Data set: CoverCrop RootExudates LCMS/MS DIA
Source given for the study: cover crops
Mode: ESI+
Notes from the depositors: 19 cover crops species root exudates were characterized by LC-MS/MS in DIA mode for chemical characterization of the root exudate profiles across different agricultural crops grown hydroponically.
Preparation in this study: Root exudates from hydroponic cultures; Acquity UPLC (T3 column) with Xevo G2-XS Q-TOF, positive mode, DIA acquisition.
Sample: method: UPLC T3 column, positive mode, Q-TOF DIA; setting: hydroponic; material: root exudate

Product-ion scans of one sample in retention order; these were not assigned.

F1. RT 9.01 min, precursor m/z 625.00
+++ > 30 %: 128.062, 141.070, 143.086, 157.102, 213.128, 327.158, 439.231
++ 10–30 %: 91.055, 105.070, 115.055, 127.055, 129.069, 142.078, 165.070, 185.133, 284.332, 328.161, 440.234

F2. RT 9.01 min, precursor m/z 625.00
+++ > 30 %: 115.055, 128.062, 141.070, 142.077, 143.086, 157.101, 213.128, 327.158, 439.230
++ 10–30 %: 91.055, 105.070, 127.054, 129.069, 165.070, 171.081, 185.133, 241.122, 328.161

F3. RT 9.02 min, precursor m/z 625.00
+++ > 30 %: 115.055, 128.062, 141.070, 142.077, 143.085, 157.101, 213.128, 327.159, 439.230
++ 10–30 %: 91.055, 105.070, 127.054, 129.069, 165.070, 171.081, 185.133, 241.122, 328.160

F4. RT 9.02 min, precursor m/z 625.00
+++ > 30 %: 128.062, 141.070, 143.085, 157.101, 213.128, 327.159, 328.160, 439.230
++ 10–30 %: 91.055, 105.070, 115.055, 127.054, 129.069, 142.077, 165.070, 171.081, 185.133, 241.122

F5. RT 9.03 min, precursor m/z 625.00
+++ > 30 %: 128.062, 141.070, 143.086, 157.102, 327.158, 439.231
++ 10–30 %: 91.055, 98.985, 105.070, 115.055, 127.055, 129.069, 142.077, 165.070, 185.133, 213.128, 289.155, 328.160

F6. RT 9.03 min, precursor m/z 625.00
+++ > 30 %: 128.062, 327.158, 439.230
++ 10–30 %: 91.055, 98.985, 105.070, 115.055, 127.055, 129.069, 141.070, 142.077, 143.086, 157.101, 185.133, 213.128, 289.155, 328.160, 440.234

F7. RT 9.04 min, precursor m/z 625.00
+++ > 30 %: 128.062, 327.158, 439.231
++ 10–30 %: 98.985, 115.055, 129.069, 141.070, 142.077, 143.086, 157.101, 185.133, 213.128, 289.155, 296.295, 321.144, 328.161, 437.215, 440.234

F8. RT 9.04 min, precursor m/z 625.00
+++ > 30 %: 98.984, 289.155, 321.144, 327.157, 439.230
++ 10–30 %: 128.062, 141.070, 143.086, 157.101, 213.128, 296.296, 328.161, 435.212, 437.215, 440.234
+ ≤ 10 %: 80.974, 185.133, 597.289

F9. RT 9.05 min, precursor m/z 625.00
+++ > 30 %: 321.144, 327.157, 439.231
++ 10–30 %: 98.985, 128.062, 146.982, 289.155, 296.296, 322.147, 328.161, 435.213, 437.216, 440.235, 597.289
+ ≤ 10 %: 115.075, 143.086, 221.055, 563.377

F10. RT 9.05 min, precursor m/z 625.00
+++ > 30 %: 321.145, 439.230
++ 10–30 %: 98.985, 146.982, 296.295, 322.148, 327.157, 435.212, 437.215
+ ≤ 10 %: 115.075, 128.062, 203.045, 221.055, 289.155, 436.216, 440.234, 563.376, 597.288

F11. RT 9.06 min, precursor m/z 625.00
+++ > 30 %: 321.145, 439.231
++ 10–30 %: 146.982, 322.147, 435.212, 437.215
+ ≤ 10 %: 98.984, 115.076, 203.045, 221.056, 289.155, 296.295, 321.326, 327.157, 436.216, 440.235, 563.377, 597.289

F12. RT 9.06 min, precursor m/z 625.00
+++ > 30 %: 321.144, 439.230
++ 10–30 %: 115.075, 146.982, 322.147, 435.212, 437.215
+ ≤ 10 %: 98.985, 203.045, 221.055, 296.295, 321.326, 327.157, 367.152, 436.215, 440.234, 563.376, 597.288

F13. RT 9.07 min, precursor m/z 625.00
+++ > 30 %: 321.144, 439.230
++ 10–30 %: 146.982, 322.147, 435.212, 437.215
+ ≤ 10 %: 115.075, 157.101, 203.045, 221.055, 296.295, 321.325, 327.158, 367.153, 436.216, 440.233, 563.376, 597.289

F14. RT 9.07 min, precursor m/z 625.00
+++ > 30 %: 321.144, 439.230
++ 10–30 %: 146.982, 157.102, 322.147, 367.152, 435.212, 437.215
+ ≤ 10 %: 115.075, 128.062, 143.086, 185.132, 203.045, 213.128, 221.055, 327.157, 440.234, 523.251

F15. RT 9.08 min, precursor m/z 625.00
+++ > 30 %: 157.102, 321.144, 439.231
++ 10–30 %: 128.062, 129.070, 141.071, 142.078, 143.086, 146.982, 185.133, 213.128, 322.147, 327.157, 367.153, 435.212, 437.215, 440.234, 523.252

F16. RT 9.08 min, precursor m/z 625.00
+++ > 30 %: 115.055, 128.062, 129.069, 141.070, 142.077, 143.086, 157.102, 185.133, 213.128, 241.123, 321.144, 327.157, 367.153, 437.216, 439.231, 523.252
++ 10–30 %: 91.055, 607.403

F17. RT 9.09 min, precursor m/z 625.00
+++ > 30 %: 115.055, 128.062, 129.069, 141.070, 142.078, 143.086, 157.102, 185.133, 213.128, 327.157, 367.153, 439.231, 523.252
++ 10–30 %: 91.055, 127.055, 241.123, 321.145, 437.215

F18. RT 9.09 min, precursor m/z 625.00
+++ > 30 %: 115.055, 128.062, 129.069, 141.070, 142.077, 143.086, 157.102, 185.133, 213.128, 327.157, 367.153, 439.231, 523.252
++ 10–30 %: 91.055, 127.055, 241.123, 437.215, 524.255

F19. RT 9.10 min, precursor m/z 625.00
+++ > 30 %: 115.055, 128.062, 129.069, 141.070, 142.077, 143.085, 157.101, 185.133, 213.128, 327.157, 439.231, 523.252
++ 10–30 %: 91.055, 127.054, 241.123, 367.153, 437.215, 524.255

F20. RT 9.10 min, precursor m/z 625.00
+++ > 30 %: 115.055, 128.062, 129.069, 141.070, 142.077, 143.085, 157.102, 185.133, 213.128, 327.157, 439.231, 523.251
++ 10–30 %: 91.055, 127.055, 241.123, 367.153, 437.215, 524.255

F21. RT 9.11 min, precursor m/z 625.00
+++ > 30 %: 115.055, 128.062, 129.069, 141.070, 142.077, 143.086, 157.101, 213.128, 327.157, 439.231, 523.251
++ 10–30 %: 127.054, 171.117, 185.133, 199.112, 227.107, 437.215, 524.255

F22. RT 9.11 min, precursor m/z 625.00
+++ > 30 %: 128.062, 129.070, 141.070, 143.086, 157.102, 327.157, 439.231, 523.252
++ 10–30 %: 115.055, 127.055, 142.078, 165.070, 171.117, 199.112, 213.128, 227.107, 437.215, 524.255

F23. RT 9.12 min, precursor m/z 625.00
+++ > 30 %: 128.062, 129.070, 143.086, 157.101, 199.112, 327.157, 439.231, 523.252
++ 10–30 %: 115.055, 127.055, 141.070, 142.077, 165.070, 171.117, 227.107, 437.215, 440.235, 524.255

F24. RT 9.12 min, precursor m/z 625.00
+++ > 30 %: 128.062, 129.070, 143.086, 157.101, 199.112, 327.157, 439.231, 523.252
++ 10–30 %: 115.055, 127.055, 141.070, 142.077, 165.071, 171.117, 227.107, 437.215, 440.234, 524.255

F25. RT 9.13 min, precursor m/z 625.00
+++ > 30 %: 128.062, 129.069, 143.086, 157.101, 327.157, 439.231, 523.252
++ 10–30 %: 115.055, 141.070, 142.078, 171.117, 199.112, 227.108, 413.194, 415.210, 437.215, 440.234, 524.256

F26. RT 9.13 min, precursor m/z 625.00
+++ > 30 %: 128.062, 327.157, 413.194, 415.210, 439.231, 523.252
++ 10–30 %: 127.054, 129.070, 141.070, 143.086, 157.101, 171.117, 199.112, 227.107, 437.216, 440.234, 524.256, 605.388

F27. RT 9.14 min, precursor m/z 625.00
+++ > 30 %: 128.062, 327.157, 413.194, 415.209, 439.231, 523.252
++ 10–30 %: 127.055, 129.069, 143.086, 165.070, 199.112, 227.107, 414.197, 416.213, 437.215, 440.234, 524.256, 605.386

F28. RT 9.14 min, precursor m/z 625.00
+++ > 30 %: 128.062, 413.194, 415.209, 439.231, 523.252
++ 10–30 %: 127.055, 129.069, 143.086, 199.112, 227.108, 327.157, 401.194, 414.197, 416.213, 437.215, 440.234, 524.255
+ ≤ 10 %: 165.070

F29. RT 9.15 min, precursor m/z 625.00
+++ > 30 %: 413.194, 415.209, 439.231, 523.252
++ 10–30 %: 128.062, 129.070, 143.086, 327.157, 401.194, 414.197, 416.213, 437.216, 440.235, 524.255, 525.265
+ ≤ 10 %: 127.054, 165.070, 199.113

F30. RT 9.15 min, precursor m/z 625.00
+++ > 30 %: 413.194, 415.210, 439.231, 523.252
++ 10–30 %: 128.062, 129.070, 143.086, 327.157, 401.194, 416.213, 437.215, 440.235, 524.255, 525.266
+ ≤ 10 %: 165.070, 199.112, 210.087, 414.198
